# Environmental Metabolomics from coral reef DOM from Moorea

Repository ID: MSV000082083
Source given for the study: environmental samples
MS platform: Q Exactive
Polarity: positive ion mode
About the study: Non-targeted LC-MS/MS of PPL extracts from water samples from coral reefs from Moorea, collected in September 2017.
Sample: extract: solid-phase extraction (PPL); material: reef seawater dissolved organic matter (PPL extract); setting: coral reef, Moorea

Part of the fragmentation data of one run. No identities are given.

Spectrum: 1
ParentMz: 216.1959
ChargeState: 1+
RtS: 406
peak_list:
  81.0700: 27
  83.0856: 48
  95.0855: 22
  97.0648: 18
  97.1012: 39
  107.0855: 32
  121.1011: 26
  163.1482: 100
  181.1586: 48
  198.1853: 23

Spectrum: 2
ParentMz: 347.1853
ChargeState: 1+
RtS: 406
peak_list:
  173.1327: 34
  201.1275: 52
  229.1223: 41
  241.1585: 33
  269.1535: 49
  283.1691: 46
  287.1644: 33
  311.1631: 53
  329.1749: 71
  347.1860: 100

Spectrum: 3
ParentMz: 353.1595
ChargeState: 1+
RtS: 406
peak_list:
  159.1169: 17
  173.0960: 17
  187.1119: 18
  215.1069: 16
  229.1218: 18
  275.1268: 20
  317.1733: 18
  335.1477: 21
  335.1848: 18
  353.1562: 100

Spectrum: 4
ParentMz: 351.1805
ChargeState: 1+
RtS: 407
peak_list:
  107.0854: 59
  121.1012: 61
  171.1169: 51
  199.1114: 48
  273.1488: 52
  287.1644: 73
  301.1435: 49
  315.1592: 60
  333.1693: 97
  351.1802: 100

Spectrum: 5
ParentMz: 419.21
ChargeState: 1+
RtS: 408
peak_list:
  157.1014: 40
  173.0964: 42
  199.1118: 41
  267.1382: 40
  341.1758: 51
  373.1633: 42
  387.1429: 48
  401.1508: 55
  401.2052: 43
  419.2076: 100

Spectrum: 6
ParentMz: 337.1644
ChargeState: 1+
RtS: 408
peak_list:
  217.1223: 45
  231.1375: 42
  245.1530: 39
  259.1324: 46
  273.1484: 55
  291.1584: 42
  301.1427: 48
  319.1534: 81
  319.1898: 40
  337.1639: 100

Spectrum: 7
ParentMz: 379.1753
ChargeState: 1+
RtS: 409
peak_list:
  241.1226: 30
  255.1385: 30
  273.1486: 28
  301.1438: 39
  315.1588: 42
  319.1543: 40
  333.1697: 27
  343.1536: 27
  361.1646: 51
  379.1743: 100

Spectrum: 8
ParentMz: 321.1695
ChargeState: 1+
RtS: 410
peak_list:
  171.1165: 28
  201.1272: 32
  215.1431: 31
  243.1380: 47
  257.1537: 44
  261.1488: 29
  275.1642: 46
  285.1485: 37
  303.1589: 72
  321.1693: 100

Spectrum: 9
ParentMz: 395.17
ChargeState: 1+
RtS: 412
peak_list:
  83.0494: 39
  157.1010: 37
  229.1220: 39
  243.1377: 42
  271.1332: 48
  317.1384: 53
  363.1442: 37
  377.1556: 51
  377.2016: 37
  395.1670: 100

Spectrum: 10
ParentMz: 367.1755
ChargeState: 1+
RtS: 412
peak_list:
  215.1073: 62
  229.1226: 66
  243.1380: 69
  257.1533: 62
  271.1331: 62
  289.1433: 79
  303.1591: 90
  331.1534: 73
  349.1649: 100
  367.1727: 84

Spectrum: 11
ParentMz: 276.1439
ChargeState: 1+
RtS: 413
peak_list:
  87.0442: 25
  136.0758: 2
  155.0703: 100
  173.0810: 21
  183.1016: 2
  191.0913: 3
  241.1068: 11
  244.0953: 4
  259.1175: 47
  276.1421: 10

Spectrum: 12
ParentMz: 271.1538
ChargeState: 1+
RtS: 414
peak_list:
  83.0493: 15
  111.0805: 43
  165.1273: 21
  169.0861: 100
  175.1118: 15
  193.1223: 33
  211.1330: 17
  221.1172: 25
  253.1426: 27
  271.1510: 15

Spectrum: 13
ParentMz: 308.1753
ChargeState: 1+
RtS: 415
peak_list:
  86.0965: 45
  195.0916: 22
  308.1753: 100

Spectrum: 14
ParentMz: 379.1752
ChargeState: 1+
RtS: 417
peak_list:
  157.1012: 27
  241.1217: 31
  255.1374: 41
  269.1535: 32
  283.1328: 32
  301.1436: 42
  315.1583: 35
  333.1696: 38
  361.1646: 50
  379.1742: 100

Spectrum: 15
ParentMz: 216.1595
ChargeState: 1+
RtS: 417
peak_list:
  86.0965: 80
  128.1070: 72
  170.1176: 100
  174.1489: 11
  216.1591: 3

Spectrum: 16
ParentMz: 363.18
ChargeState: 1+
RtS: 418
peak_list:
  171.1172: 28
  257.1527: 28
  271.1693: 30
  285.1487: 26
  299.1642: 43
  317.1745: 35
  327.1590: 37
  331.1596: 31
  345.1698: 57
  363.1804: 100

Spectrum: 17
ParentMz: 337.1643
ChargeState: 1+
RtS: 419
peak_list:
  109.1013: 21
  213.1276: 31
  231.1378: 27
  259.1328: 100
  273.1485: 30
  301.1434: 27
  302.1463: 30
  319.1542: 70
  320.1569: 28
  337.1634: 49

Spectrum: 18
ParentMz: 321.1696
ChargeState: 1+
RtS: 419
peak_list:
  171.1168: 24
  215.1071: 25
  215.1427: 28
  243.1379: 28
  257.1535: 31
  261.1487: 27
  275.1646: 34
  285.1484: 32
  303.1587: 53
  321.1702: 100

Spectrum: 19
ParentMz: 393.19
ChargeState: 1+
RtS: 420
peak_list:
  213.1270: 35
  227.1076: 38
  269.1537: 35
  283.1331: 35
  311.1643: 34
  315.1589: 41
  329.1751: 46
  357.1699: 41
  375.1832: 53
  393.1913: 100

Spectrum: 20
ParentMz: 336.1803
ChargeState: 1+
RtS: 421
peak_list:
  213.1275: 15
  241.1225: 29
  255.1382: 33
  259.1353: 15
  273.1487: 11
  283.1333: 16
  301.1436: 100
  301.1794: 10
  319.1541: 96
  336.1803: 15

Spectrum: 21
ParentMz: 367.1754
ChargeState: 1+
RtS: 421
peak_list:
  173.1325: 83
  187.1116: 72
  243.1378: 73
  260.2000: 84
  271.1330: 72
  289.1432: 78
  307.1536: 99
  335.1501: 74
  349.1640: 92
  367.1730: 100

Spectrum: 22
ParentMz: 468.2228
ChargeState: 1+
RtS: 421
peak_list:
  327.1590: 46
  373.1637: 54
  387.1802: 71
  401.1600: 54
  405.1927: 49
  415.1687: 66
  419.1677: 61
  433.1820: 100
  451.1957: 66
  468.2256: 47

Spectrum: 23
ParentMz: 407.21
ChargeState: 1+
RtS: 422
peak_list:
  255.1387: 55
  283.1326: 44
  311.1643: 49
  343.1547: 56
  343.1882: 44
  371.1870: 60
  375.1378: 43
  389.1550: 56
  389.2002: 72
  407.2091: 100

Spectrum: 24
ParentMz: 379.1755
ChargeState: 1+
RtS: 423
peak_list:
  107.0855: 28
  255.1383: 41
  273.1486: 28
  283.1329: 29
  301.1434: 36
  315.1589: 52
  333.1700: 28
  343.1537: 28
  361.1646: 51
  379.1742: 100

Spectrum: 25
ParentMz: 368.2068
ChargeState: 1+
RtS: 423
peak_list:
  101.0598: 74
  205.0859: 24
  206.0938: 58
  287.1637: 91
  305.1745: 27
  315.1585: 28
  333.1692: 100
  351.1432: 26
  351.1808: 46
  368.2070: 23

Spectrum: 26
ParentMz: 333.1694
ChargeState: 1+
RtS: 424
peak_list:
  171.1170: 26
  173.1327: 33
  185.1325: 29
  243.1744: 35
  255.1384: 25
  269.1537: 31
  273.1487: 25
  287.1643: 35
  315.1587: 52
  333.1688: 100

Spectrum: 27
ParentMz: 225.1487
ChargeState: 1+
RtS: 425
peak_list:
  95.0856: 11
  107.0856: 13
  109.1012: 100
  121.1012: 17
  147.1169: 22
  149.0962: 29
  165.1275: 12
  189.1275: 14
  207.1380: 20
  225.1485: 32

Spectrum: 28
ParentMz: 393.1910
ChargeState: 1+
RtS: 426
peak_list:
  157.1015: 31
  238.1073: 49
  255.1376: 30
  269.1537: 34
  297.1486: 43
  315.1591: 50
  347.1858: 31
  357.1665: 30
  375.1804: 69
  393.1902: 100

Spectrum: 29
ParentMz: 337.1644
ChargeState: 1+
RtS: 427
peak_list:
  97.0285: 30
  151.0754: 39
  189.1273: 28
  217.1231: 23
  231.1380: 25
  235.1329: 100
  259.1328: 25
  273.1485: 25
  319.1539: 36
  337.1628: 47

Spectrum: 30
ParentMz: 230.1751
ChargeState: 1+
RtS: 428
peak_list:
  85.0650: 4
  88.1121: 13
  111.0440: 5
  119.0857: 3
  153.0910: 3
  170.1540: 70
  177.1275: 6
  195.1380: 9
  198.1489: 100
  213.1489: 3

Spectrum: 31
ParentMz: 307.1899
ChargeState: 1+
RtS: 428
peak_list:
  109.0648: 9
  123.0804: 15
  151.0754: 100
  189.1274: 29
  207.1380: 48
  229.1222: 7
  233.1169: 6
  289.1432: 8
  289.1797: 11
  307.1899: 28

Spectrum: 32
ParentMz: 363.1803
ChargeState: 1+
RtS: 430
peak_list:
  171.1170: 22
  239.1427: 22
  257.1534: 23
  285.1481: 28
  299.1641: 43
  303.1586: 23
  317.1752: 35
  327.1602: 33
  345.1699: 53
  363.1797: 100

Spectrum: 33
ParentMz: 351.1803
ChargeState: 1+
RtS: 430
peak_list:
  101.0598: 100
  107.0856: 19
  203.1067: 18
  273.1486: 25
  287.1639: 28
  305.1747: 23
  315.1586: 20
  315.2422: 18
  333.1697: 37
  351.1797: 53

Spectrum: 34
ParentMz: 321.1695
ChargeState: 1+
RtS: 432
peak_list:
  119.0855: 25
  145.1012: 24
  187.1118: 22
  215.1426: 24
  243.1382: 26
  257.1530: 32
  275.1644: 28
  285.1484: 23
  303.1588: 55
  321.1696: 100

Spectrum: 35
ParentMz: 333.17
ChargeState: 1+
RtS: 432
peak_list:
  135.0440: 100
  157.1014: 23
  171.1165: 20
  255.1376: 26
  269.1537: 24
  273.1491: 21
  287.1644: 35
  315.1585: 41
  315.1947: 21
  333.1693: 93

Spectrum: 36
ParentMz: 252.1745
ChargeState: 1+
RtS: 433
peak_list:
  91.0541: 1
  121.0649: 1
  149.0598: 24
  178.1229: 1
  179.0704: 5
  208.0764: 1
  217.1227: 1
  220.1334: 20
  252.1757: 100

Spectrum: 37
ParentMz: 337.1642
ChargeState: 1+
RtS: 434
peak_list:
  151.0753: 57
  171.1165: 44
  189.1271: 43
  217.1219: 46
  235.1328: 84
  259.1328: 54
  273.1486: 49
  291.1589: 53
  319.1537: 73
  337.1635: 100

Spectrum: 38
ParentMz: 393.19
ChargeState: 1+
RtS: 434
peak_list:
  105.0700: 31
  121.0648: 33
  157.1015: 36
  171.1164: 37
  255.1383: 34
  297.1482: 33
  315.1586: 46
  329.1752: 43
  375.1805: 52
  393.1911: 100

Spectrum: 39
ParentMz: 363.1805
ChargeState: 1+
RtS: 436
peak_list:
  157.1010: 23
  257.1535: 28
  271.1691: 24
  285.1480: 32
  299.1638: 39
  303.1588: 24
  317.1746: 32
  327.1589: 33
  345.1699: 49
  363.1801: 100

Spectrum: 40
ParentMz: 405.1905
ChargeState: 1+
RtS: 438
peak_list:
  107.0857: 12
  119.0855: 12
  145.1011: 14
  157.1014: 13
  309.1475: 11
  327.1590: 13
  341.1752: 11
  359.1843: 13
  387.1778: 23
  405.1892: 100

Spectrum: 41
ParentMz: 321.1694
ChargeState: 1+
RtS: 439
peak_list:
  107.0855: 24
  173.0963: 22
  187.1118: 24
  243.1382: 27
  257.1534: 33
  261.1487: 65
  275.1642: 29
  285.1488: 23
  303.1585: 55
  321.1705: 100

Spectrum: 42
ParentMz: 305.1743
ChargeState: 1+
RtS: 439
peak_list:
  145.1013: 21
  157.1013: 24
  185.1326: 23
  227.1427: 22
  245.1537: 30
  259.1689: 24
  263.1641: 58
  269.1540: 22
  287.1645: 52
  305.1745: 100

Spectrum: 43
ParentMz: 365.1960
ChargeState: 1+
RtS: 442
peak_list:
  145.1012: 41
  157.1010: 41
  159.1168: 40
  171.1169: 43
  287.1278: 50
  287.1630: 42
  301.1795: 59
  329.1750: 67
  347.1854: 96
  365.1959: 100

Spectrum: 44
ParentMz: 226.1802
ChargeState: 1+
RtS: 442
peak_list:
  81.0701: 26
  83.0857: 22
  93.0700: 11
  95.0856: 20
  97.1013: 15
  107.0856: 18
  121.1012: 17
  163.1483: 31
  180.1747: 68
  226.1806: 100

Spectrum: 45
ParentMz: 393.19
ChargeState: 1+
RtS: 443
peak_list:
  119.0855: 35
  173.0958: 34
  255.1377: 35
  269.1534: 44
  297.1486: 34
  315.1589: 44
  329.1744: 36
  357.1698: 36
  375.1815: 68
  393.1902: 100

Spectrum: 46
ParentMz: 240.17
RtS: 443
peak_list:
  105.0336: 75
  106.0369: 81
  163.0755: 45
  164.0789: 100
  197.1197: 5
  210.1283: 3
  211.1358: 4
  225.1510: 3

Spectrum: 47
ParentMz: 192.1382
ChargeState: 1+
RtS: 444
peak_list:
  91.0542: 3
  100.0757: 15
  119.0492: 74
  192.1382: 100

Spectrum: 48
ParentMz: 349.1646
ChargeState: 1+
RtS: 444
peak_list:
  145.1008: 23
  225.1277: 23
  229.1223: 23
  243.1379: 24
  271.1331: 25
  285.1488: 29
  303.1585: 27
  331.1534: 33
  331.1909: 36
  349.1631: 100

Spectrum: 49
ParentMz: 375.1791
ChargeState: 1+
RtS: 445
peak_list:
  157.1013: 4
  173.0960: 4
  195.1170: 4
  209.1336: 4
  269.1537: 4
  297.1490: 4
  311.1631: 4
  329.1752: 5
  357.1700: 7
  375.1783: 100

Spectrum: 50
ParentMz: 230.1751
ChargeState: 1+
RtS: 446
peak_list:
  93.0700: 5
  97.0649: 6
  107.0856: 6
  135.1168: 30
  152.1434: 15
  153.1275: 22
  163.1119: 7
  170.1538: 6
  180.1383: 5
  198.1489: 100

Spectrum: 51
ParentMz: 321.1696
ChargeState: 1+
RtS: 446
peak_list:
  107.0856: 29
  173.0963: 24
  187.1117: 25
  243.1373: 35
  257.1535: 32
  261.1488: 28
  275.1644: 29
  285.1484: 26
  303.1588: 58
  321.1691: 100

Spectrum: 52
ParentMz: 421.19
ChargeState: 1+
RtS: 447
peak_list:
  95.0856: 78
  107.0851: 73
  157.1006: 76
  159.0813: 67
  171.1176: 68
  269.1552: 68
  297.1481: 72
  343.1542: 75
  375.1772: 76
  403.1663: 100

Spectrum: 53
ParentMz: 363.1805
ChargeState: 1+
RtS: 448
peak_list:
  157.1010: 33
  197.1324: 25
  257.1539: 27
  271.1689: 29
  285.1486: 35
  299.1638: 39
  317.1749: 35
  327.1590: 26
  345.1696: 61
  363.1799: 100

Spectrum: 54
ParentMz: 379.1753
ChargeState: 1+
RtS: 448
peak_list:
  157.1015: 31
  213.1275: 32
  241.1227: 32
  273.1484: 32
  301.1433: 46
  315.1587: 41
  333.1693: 34
  361.1621: 36
  361.2045: 37
  379.1734: 100

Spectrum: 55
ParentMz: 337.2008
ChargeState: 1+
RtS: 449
peak_list:
  97.0284: 27
  151.0755: 36
  161.0963: 20
  189.1272: 24
  235.1329: 93
  259.1332: 22
  301.1795: 20
  319.1540: 26
  319.1899: 23
  337.2002: 100

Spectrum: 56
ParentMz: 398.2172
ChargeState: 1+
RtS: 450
peak_list:
  303.1590: 52
  317.1747: 54
  331.1541: 56
  335.1482: 40
  335.1853: 45
  345.1693: 49
  349.1651: 77
  363.1806: 100
  381.1532: 52
  381.1917: 63

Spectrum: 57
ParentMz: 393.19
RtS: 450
peak_list:
  107.0856: 39
  171.1166: 48
  238.1082: 53
  255.1377: 40
  315.1586: 55
  329.1781: 47
  343.1535: 40
  347.1852: 49
  375.1798: 63
  393.1895: 100

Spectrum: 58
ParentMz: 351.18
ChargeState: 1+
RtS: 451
peak_list:
  119.0856: 44
  159.1170: 46
  255.1383: 44
  273.1483: 64
  287.1641: 62
  305.1746: 44
  315.1587: 44
  319.1532: 43
  333.1689: 85
  351.1788: 100

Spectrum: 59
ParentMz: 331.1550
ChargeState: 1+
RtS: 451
peak_list:
  94.0651: 29
  119.0604: 47
  137.0709: 9
  145.0396: 2
  195.0917: 16
  212.1182: 100
  238.0974: 21
  331.1550: 43

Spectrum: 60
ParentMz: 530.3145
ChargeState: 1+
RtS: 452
peak_list:
  107.0856: 17
  109.1011: 18
  119.0857: 18
  121.1013: 20
  133.1010: 17
  138.0217: 17
  156.0325: 100
  201.1643: 17
  339.2679: 30
  494.2929: 98

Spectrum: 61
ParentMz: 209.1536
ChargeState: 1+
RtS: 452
peak_list:
  93.0699: 20
  107.0855: 15
  121.1012: 16
  137.0961: 7
  149.0962: 19
  149.1326: 18
  165.0911: 9
  180.1146: 9
  181.1588: 17
  209.1536: 100

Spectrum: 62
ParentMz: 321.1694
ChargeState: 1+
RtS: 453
peak_list:
  107.0855: 23
  119.0856: 22
  133.1013: 21
  145.1013: 21
  243.1376: 27
  257.1534: 28
  261.1475: 26
  275.1639: 31
  303.1584: 46
  321.1705: 100

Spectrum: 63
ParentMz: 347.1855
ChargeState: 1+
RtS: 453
peak_list:
  157.1015: 27
  173.0957: 23
  255.1373: 22
  269.1527: 23
  283.1690: 30
  287.1639: 23
  301.1792: 28
  311.1638: 29
  329.1750: 64
  347.1853: 100

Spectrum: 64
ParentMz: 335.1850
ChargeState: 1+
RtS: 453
peak_list:
  119.0855: 28
  171.1170: 28
  229.1436: 54
  243.1380: 30
  257.1531: 33
  271.1691: 32
  289.1792: 31
  299.1641: 31
  317.1747: 67
  335.1849: 100

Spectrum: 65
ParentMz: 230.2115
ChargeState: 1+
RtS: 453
peak_list:
  81.0701: 29
  83.0857: 31
  95.0856: 37
  97.1012: 43
  107.0856: 22
  121.1012: 59
  135.1168: 29
  177.1639: 100
  195.1743: 48
  212.2009: 22

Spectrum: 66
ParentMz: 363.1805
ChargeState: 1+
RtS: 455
peak_list:
  253.0966: 33
  271.1693: 29
  281.0917: 45
  285.1486: 31
  299.1640: 35
  313.1161: 48
  317.1747: 32
  327.1590: 26
  345.1696: 47
  363.1793: 100

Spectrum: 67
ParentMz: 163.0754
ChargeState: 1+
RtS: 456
peak_list:
  91.0542: 5
  105.0336: 100
  105.0699: 10
  107.0855: 5
  117.0699: 6
  121.0648: 10
  135.0806: 5
  145.0647: 6
  145.1012: 7
  163.0754: 49

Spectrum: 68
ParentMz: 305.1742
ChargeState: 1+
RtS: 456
peak_list:
  159.1168: 23
  171.1169: 25
  199.1116: 22
  227.1070: 22
  245.1164: 23
  245.1535: 23
  259.1694: 27
  269.1536: 21
  287.1640: 49
  305.1743: 100

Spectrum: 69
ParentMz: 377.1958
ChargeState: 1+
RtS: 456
peak_list:
  145.1013: 29
  225.1277: 27
  281.1535: 27
  299.1639: 31
  313.1793: 32
  317.1756: 28
  341.1749: 32
  359.1479: 27
  359.1855: 52
  377.1959: 100

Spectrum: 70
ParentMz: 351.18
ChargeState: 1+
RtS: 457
peak_list:
  157.1012: 47
  171.1168: 45
  213.1277: 55
  255.1379: 50
  273.1482: 55
  287.1639: 53
  301.1428: 49
  315.1586: 46
  333.1690: 66
  351.1795: 100

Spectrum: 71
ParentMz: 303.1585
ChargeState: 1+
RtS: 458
peak_list:
  119.0855: 19
  157.1015: 25
  171.1172: 19
  173.0962: 19
  197.1323: 23
  243.1380: 31
  257.1537: 31
  285.1490: 45
  285.1848: 21
  303.1589: 100

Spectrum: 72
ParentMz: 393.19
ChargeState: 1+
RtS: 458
peak_list:
  107.0855: 28
  109.0650: 26
  119.0856: 28
  171.1166: 26
  269.1531: 28
  315.1588: 33
  329.1749: 33
  361.1645: 29
  375.1788: 38
  393.1896: 100

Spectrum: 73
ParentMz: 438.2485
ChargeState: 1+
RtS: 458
peak_list:
  114.0549: 21
  206.1177: 19
  343.1552: 11
  375.1790: 13
  389.1579: 11
  403.1681: 20
  403.2239: 11
  420.2389: 100
  421.1815: 14
  438.2502: 67

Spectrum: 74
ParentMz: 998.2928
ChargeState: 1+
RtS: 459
peak_list:
  75.0443: 4
  149.0234: 100
  205.0497: 37
  223.0604: 41
  279.0876: 11
  297.0971: 27
  427.1051: 9
  429.3100: 3
  501.1450: 3
  712.0343: 3

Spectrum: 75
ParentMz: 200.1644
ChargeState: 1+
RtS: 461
peak_list:
  81.0701: 98
  85.0649: 52
  95.0856: 100
  105.0700: 14
  119.0857: 14
  121.1012: 12
  123.1169: 16
  147.1169: 53
  165.1276: 41
  183.1381: 21

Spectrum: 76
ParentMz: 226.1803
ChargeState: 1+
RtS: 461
peak_list:
  81.0700: 100
  93.0699: 28
  95.0855: 76
  107.0855: 41
  121.1012: 29
  131.0855: 21
  163.1481: 33
  173.1326: 47
  209.1537: 31
  226.1808: 21

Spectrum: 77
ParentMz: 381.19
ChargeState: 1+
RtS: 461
peak_list:
  107.0854: 60
  135.0809: 57
  243.1388: 66
  271.1326: 61
  285.1480: 63
  303.1589: 80
  346.1734: 56
  349.1642: 56
  363.1810: 100
  381.1910: 88

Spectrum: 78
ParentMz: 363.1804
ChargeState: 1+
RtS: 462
peak_list:
  119.0856: 24
  225.1277: 23
  243.1384: 23
  285.1483: 36
  299.1635: 32
  317.1746: 25
  327.1577: 34
  331.1543: 29
  345.1698: 49
  363.1794: 100

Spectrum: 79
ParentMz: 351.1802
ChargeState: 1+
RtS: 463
peak_list:
  107.0856: 42
  157.1014: 38
  231.1374: 39
  273.1486: 60
  287.1640: 54
  305.1746: 38
  315.1583: 40
  319.1544: 38
  333.1693: 68
  351.1791: 100

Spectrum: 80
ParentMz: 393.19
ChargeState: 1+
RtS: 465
peak_list:
  100.1120: 59
  107.0858: 30
  109.0650: 31
  269.1539: 33
  297.1488: 38
  315.1594: 34
  359.0282: 61
  361.1644: 30
  375.1775: 32
  393.1893: 100

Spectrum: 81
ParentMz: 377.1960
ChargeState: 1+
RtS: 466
peak_list:
  81.0700: 93
  119.0857: 23
  133.1012: 26
  145.1012: 20
  186.2218: 26
  299.1643: 27
  313.1795: 21
  345.1701: 25
  359.1846: 33
  377.1955: 100

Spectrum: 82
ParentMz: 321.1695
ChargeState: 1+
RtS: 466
peak_list:
  133.1012: 31
  145.1014: 29
  159.1167: 28
  229.1226: 29
  243.1380: 39
  257.1537: 28
  261.1485: 30
  303.1586: 54
  303.1949: 31
  321.1691: 100

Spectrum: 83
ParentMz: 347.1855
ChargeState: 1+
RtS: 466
peak_list:
  107.0857: 18
  157.1009: 18
  171.1171: 18
  227.1435: 19
  269.1538: 23
  283.1696: 20
  301.1794: 25
  311.1647: 21
  329.1749: 37
  347.1851: 100

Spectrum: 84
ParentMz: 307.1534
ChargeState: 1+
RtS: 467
peak_list:
  99.0441: 41
  145.1015: 39
  173.0963: 39
  187.1118: 41
  201.1271: 42
  215.1080: 40
  247.1331: 56
  289.1430: 56
  289.1794: 53
  307.1532: 100

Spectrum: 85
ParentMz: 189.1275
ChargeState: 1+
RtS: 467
peak_list:
  105.0699: 15
  119.0855: 26
  133.1011: 14
  143.0856: 11
  145.1012: 26
  147.0802: 13
  147.1169: 30
  156.0937: 27
  171.1169: 52
  189.1273: 100

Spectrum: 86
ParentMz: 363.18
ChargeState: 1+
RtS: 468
peak_list:
  107.0856: 26
  157.1014: 29
  243.1379: 26
  257.1537: 27
  271.1693: 27
  285.1486: 35
  299.1641: 38
  317.1751: 32
  345.1701: 46
  363.1793: 100

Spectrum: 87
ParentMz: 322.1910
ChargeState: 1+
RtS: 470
peak_list:
  83.0857: 1
  100.1121: 45
  195.0917: 19
  322.1912: 100

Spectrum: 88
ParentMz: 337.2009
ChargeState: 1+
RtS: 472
peak_list:
  97.0286: 21
  99.0442: 18
  151.0755: 35
  153.0909: 20
  189.1275: 15
  207.1381: 17
  235.1329: 85
  319.1535: 15
  319.1903: 16
  337.2006: 100

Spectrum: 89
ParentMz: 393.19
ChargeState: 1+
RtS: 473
peak_list:
  107.0857: 33
  121.1010: 34
  157.1013: 32
  227.1432: 32
  297.1480: 34
  315.1585: 48
  329.1744: 32
  361.1650: 33
  375.1779: 51
  393.1883: 100

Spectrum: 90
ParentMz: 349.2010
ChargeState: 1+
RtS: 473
peak_list:
  123.0805: 47
  157.1012: 42
  229.1224: 42
  243.1387: 48
  271.1334: 44
  303.1586: 42
  313.1795: 40
  331.1534: 62
  331.1907: 72
  349.2008: 100

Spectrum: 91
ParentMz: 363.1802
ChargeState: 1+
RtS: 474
peak_list:
  83.0493: 79
  157.1013: 22
  161.0960: 21
  225.1275: 20
  285.1488: 24
  299.1641: 24
  303.1590: 19
  327.1586: 19
  345.1693: 35
  363.1791: 100

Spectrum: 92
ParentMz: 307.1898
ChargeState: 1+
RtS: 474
peak_list:
  109.1012: 16
  119.0855: 14
  187.1119: 14
  229.1227: 14
  247.1326: 14
  247.1692: 16
  271.1691: 21
  289.1436: 15
  289.1797: 72
  307.1897: 100

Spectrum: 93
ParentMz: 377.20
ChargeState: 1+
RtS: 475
peak_list:
  93.0699: 25
  225.1276: 27
  229.1225: 24
  299.1641: 31
  313.1796: 26
  327.1585: 28
  341.1749: 27
  345.1700: 26
  359.1854: 53
  377.1956: 100

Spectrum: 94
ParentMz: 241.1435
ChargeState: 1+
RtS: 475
peak_list:
  107.0855: 7
  123.0804: 10
  131.0856: 11
  149.0961: 7
  159.0805: 8
  163.1118: 7
  167.1067: 26
  177.0911: 13
  191.1066: 41
  209.1173: 100

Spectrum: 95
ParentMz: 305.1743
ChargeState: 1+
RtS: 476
peak_list:
  145.1015: 26
  157.1014: 34
  159.1168: 29
  171.1168: 29
  185.0963: 26
  245.1529: 31
  259.1687: 36
  287.1278: 29
  287.1642: 58
  305.1742: 100

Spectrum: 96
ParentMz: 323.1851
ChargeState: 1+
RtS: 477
peak_list:
  145.1012: 79
  185.1325: 91
  227.1431: 98
  231.1019: 82
  245.1537: 78
  255.1380: 73
  273.1483: 89
  287.1639: 69
  300.0620: 88
  323.1887: 100

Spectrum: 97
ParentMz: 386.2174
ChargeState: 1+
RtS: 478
peak_list:
  103.0389: 6
  133.0648: 8
  163.0755: 6
  164.1070: 11
  206.1540: 78
  224.1646: 100
  291.1584: 4
  294.1698: 11
  319.1534: 4
  337.1641: 5

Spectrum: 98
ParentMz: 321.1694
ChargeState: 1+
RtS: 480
peak_list:
  109.1013: 27
  145.1010: 24
  157.1012: 24
  159.1168: 25
  243.1379: 36
  257.1536: 30
  261.1484: 27
  275.1637: 36
  303.1585: 50
  321.1689: 100

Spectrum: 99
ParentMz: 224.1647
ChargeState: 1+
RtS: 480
peak_list:
  124.0759: 1
  136.0756: 2
  148.0754: 1
  150.0914: 3
  152.1071: 3
  163.0993: 3
  164.1070: 21
  178.1225: 4
  206.1541: 65
  224.1647: 100

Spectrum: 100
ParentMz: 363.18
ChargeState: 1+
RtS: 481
peak_list:
  107.0855: 28
  145.1014: 26
  195.0654: 28
  257.1542: 26
  285.1483: 41
  299.1641: 34
  317.1752: 27
  331.1532: 31
  345.1698: 44
  363.1795: 100
